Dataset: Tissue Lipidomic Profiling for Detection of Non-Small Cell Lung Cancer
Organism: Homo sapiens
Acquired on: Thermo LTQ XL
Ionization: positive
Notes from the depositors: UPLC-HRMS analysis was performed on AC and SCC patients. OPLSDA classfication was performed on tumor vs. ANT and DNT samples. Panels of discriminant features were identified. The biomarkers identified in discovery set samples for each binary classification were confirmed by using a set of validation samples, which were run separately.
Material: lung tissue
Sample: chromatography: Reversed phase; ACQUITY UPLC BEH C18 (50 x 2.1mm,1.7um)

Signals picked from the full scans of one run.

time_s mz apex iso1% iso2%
473 727.535 9.6e6 40 -
474 701.520 1.1e7 36 -
474 758.613 6.8e6 - -
479 700.516 2.2e7 - -
479 757.610 1.4e7 - -
479 783.625 9.2e6 - -
479 742.527 6.1e6 - -
480 792.541 1.3e7 59 -
481 768.578 9.4e6 - -
482 840.562 1.4e7 56 18
485 786.664 6.8e6 - -
487 789.598 3.4e7 - -
488 786.589 1.1e9 49 -
493 788.595 1.5e8 - -
493 540.527 6.3e6 - -
495 790.601 6.4e6 - -
497 809.641 2.3e7 46 20
499 882.593 9.5e6 50 -
501 739.535 1.4e7 - -
501 728.592 5.6e6 63 -
503 822.625 1.1e7 63 -
506 579.526 5.4e6 - -
507 738.532 2.8e7 - -
507 796.609 2.7e7 50 18
508 734.614 1.4e7 - -
508 692.512 6.4e6 50 -
509 605.541 2.6e7 - -
511 733.611 2.7e7 - -
512 606.545 1.2e7 - -
514 718.564 1.1e8 51 -
514 769.546 1.0e8 - -
514 718.528 5.4e7 44 -
515 795.561 1.1e7 - -
515 627.526 6.7e6 - -
517 768.543 2.1e8 - -
517 770.549 3.3e7 - -
518 794.557 1.5e7 - -
521 794.594 3.0e7 - -
521 684.193 1.3e7 56 43
521 720.536 7.4e6 - -
521 820.609 6.4e6 - -
522 793.557 6.2e6 - -
523 749.578 3.9e7 24 -
524 795.597 1.6e7 - -
525 744.580 5.9e7 47 -
526 812.605 1.5e8 53 -
526 748.574 7.7e7 - -
526 745.611 1.4e7 - -
531 790.548 1.7e8 - -
532 776.548 2.8e7 55 -
532 776.596 9.9e6 - -
533 774.589 5.7e7 - -
533 797.642 7.7e6 - -
534 791.551 8.5e7 28 -
538 720.580 2.4e8 43 13
539 775.593 2.6e7 - -
539 746.550 1.6e7 - -
539 603.526 6.5e6 44 -
541 744.543 1.4e8 - -
542 723.590 6.2e6 - -
547 746.595 3.1e8 48 13
548 829.666 9.8e6 - -
548 823.628 9.3e6 - -
549 745.547 6.4e7 - -
550 782.558 8.8e6 - -
552 796.610 1.0e8 51 18
552 822.625 1.5e7 - -
557 800.604 1.6e7 63 -
557 770.594 1.6e7 - -
557 784.573 9.6e6 - -
559 848.640 8.8e6 57 -
559 768.577 5.5e6 - -
560 839.623 3.6e7 - -
560 816.563 8.8e6 58 -
561 759.563 1.1e7 - -
561 703.565 1.0e7 57 -
561 746.552 7.8e6 - -
561 830.670 5.9e6 - -
562 794.558 1.5e7 - -
562 732.577 6.8e6 57 -
563 840.626 1.1e7 - -
563 660.547 5.3e6 - -
564 838.620 7.1e7 - -
564 338.337 5.4e6 - -
565 758.559 2.4e7 - -
567 795.561 6.8e6 - -
569 772.610 8.0e7 53 12
571 770.559 4.4e7 43 12
571 799.624 5.8e6 - -
572 610.533 6.8e6 - -
574 779.567 2.9e7 - -
574 676.518 7.7e6 43 -
575 611.534 6.6e6 - -
577 752.549 3.4e8 49 16
577 636.548 5.2e6 - -
578 778.564 5.0e7 - -
582 702.534 1.7e8 46 12
582 734.596 9.8e6 46 -
585 824.641 5.7e6 - -
586 728.549 3.6e7 - -
